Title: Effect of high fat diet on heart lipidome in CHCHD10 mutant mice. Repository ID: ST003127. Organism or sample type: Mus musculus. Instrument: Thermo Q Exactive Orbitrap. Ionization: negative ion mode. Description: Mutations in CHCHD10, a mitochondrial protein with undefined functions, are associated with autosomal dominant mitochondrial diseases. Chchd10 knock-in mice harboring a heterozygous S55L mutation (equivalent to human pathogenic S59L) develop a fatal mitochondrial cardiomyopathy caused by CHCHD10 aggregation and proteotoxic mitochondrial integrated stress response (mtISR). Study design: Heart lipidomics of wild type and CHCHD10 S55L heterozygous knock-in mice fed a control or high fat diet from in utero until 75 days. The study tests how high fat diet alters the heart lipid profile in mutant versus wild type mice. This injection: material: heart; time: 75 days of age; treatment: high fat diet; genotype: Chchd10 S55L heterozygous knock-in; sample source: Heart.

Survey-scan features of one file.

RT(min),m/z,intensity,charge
16.33,832.543,4.5e5,1
16.33,831.527,3.4e5,-
16.33,559.473,2.2e5,1
16.33,1441.078,2.2e5,1
16.33,1467.122,2.1e5,1
16.33,1454.095,1.9e5,1
16.33,762.573,1.8e5,1
16.33,893.494,1.7e5,-
16.33,945.510,1.4e5,1
16.33,951.528,1.1e5,-
16.33,784.513,1.1e5,-
16.33,1586.109,1.0e5,-
16.33,900.528,1.0e5,1
16.33,690.004,8.8e4,2
16.33,879.528,7.0e4,-
16.33,779.566,5.4e4,-
16.35,1518.119,3.7e5,1
16.35,805.525,2.3e5,1
16.35,1553.128,2.0e5,1
16.35,895.495,1.9e5,1
16.35,720.497,1.7e5,-
16.35,906.616,1.5e5,1
16.37,877.524,3.7e5,-
16.37,1440.102,1.2e5,-
16.37,1453.093,1.1e5,-
16.37,1535.102,1.1e5,-
16.37,888.645,1.1e5,-
16.39,892.488,2.3e5,-
16.39,782.534,1.0e5,-
16.41,810.527,3.9e5,1
16.41,1181.749,9.9e4,-
16.41,633.886,4.3e4,-
16.43,1559.076,5.4e5,1
16.43,919.505,2.5e5,1
16.43,809.517,2.4e5,-
16.45,918.480,3.9e5,-
16.45,924.498,3.8e5,1
16.45,979.452,3.4e5,-
16.45,932.501,1.7e5,-
16.46,872.486,3.3e5,1
16.46,850.624,2.5e5,-
16.46,236.105,1.4e5,-
16.46,760.520,1.2e5,-
16.46,978.550,1.2e5,-
16.46,561.488,6.9e4,-
16.48,747.496,5.3e5,-
16.48,208.635,4.8e5,-
16.48,231.931,4.1e5,-
16.48,902.514,3.3e5,1
16.48,936.454,2.7e5,-
16.48,1566.068,2.1e5,1
16.48,934.455,1.8e5,-
16.48,297.153,1.5e5,-
16.48,208.760,1.4e5,-
16.48,634.881,1.3e5,-
16.50,1572.169,4.8e5,1
16.50,722.613,3.1e5,1
16.50,980.454,1.9e5,-
16.50,208.885,1.8e5,-
16.52,781.631,4.7e5,-
16.52,1565.961,3.4e5,-
16.52,873.548,2.5e5,-
16.52,772.608,1.9e5,-
16.52,799.629,1.9e5,-
16.52,878.530,1.7e5,-
16.52,851.629,1.7e5,-
16.52,283.264,6.1e4,-
16.54,744.498,5.8e5,-
16.54,1529.126,5.3e5,1
16.54,759.518,3.3e5,-
16.54,956.518,2.7e5,-
16.54,207.635,2.0e5,-
16.56,1265.980,4.1e5,-
16.56,1564.197,3.9e5,1
16.56,723.496,2.5e5,-
16.56,206.894,2.0e5,-
16.58,206.643,4.0e5,-
16.58,825.939,2.2e5,-
16.60,848.543,4.7e5,1
16.60,213.826,2.2e5,-
16.62,671.465,4.7e5,-
16.62,863.556,3.0e5,-
16.64,213.958,6.4e4,-
16.66,884.854,5.6e5,1
16.66,920.565,5.3e5,-
16.66,221.515,3.0e5,-
16.68,1026.474,3.2e5,-
16.69,221.892,8.4e4,-
16.71,969.510,5.0e5,-
16.71,1015.510,4.7e5,-
16.71,1193.751,4.0e5,-
16.71,842.547,3.7e5,-
16.71,985.475,3.2e5,-
16.71,221.267,3.1e5,-
16.77,732.496,4.1e5,-
16.79,293.176,3.8e5,-
16.79,1225.779,3.6e5,-
16.79,205.148,1.2e5,-
16.81,325.184,3.5e5,-
16.83,726.509,2.4e5,-
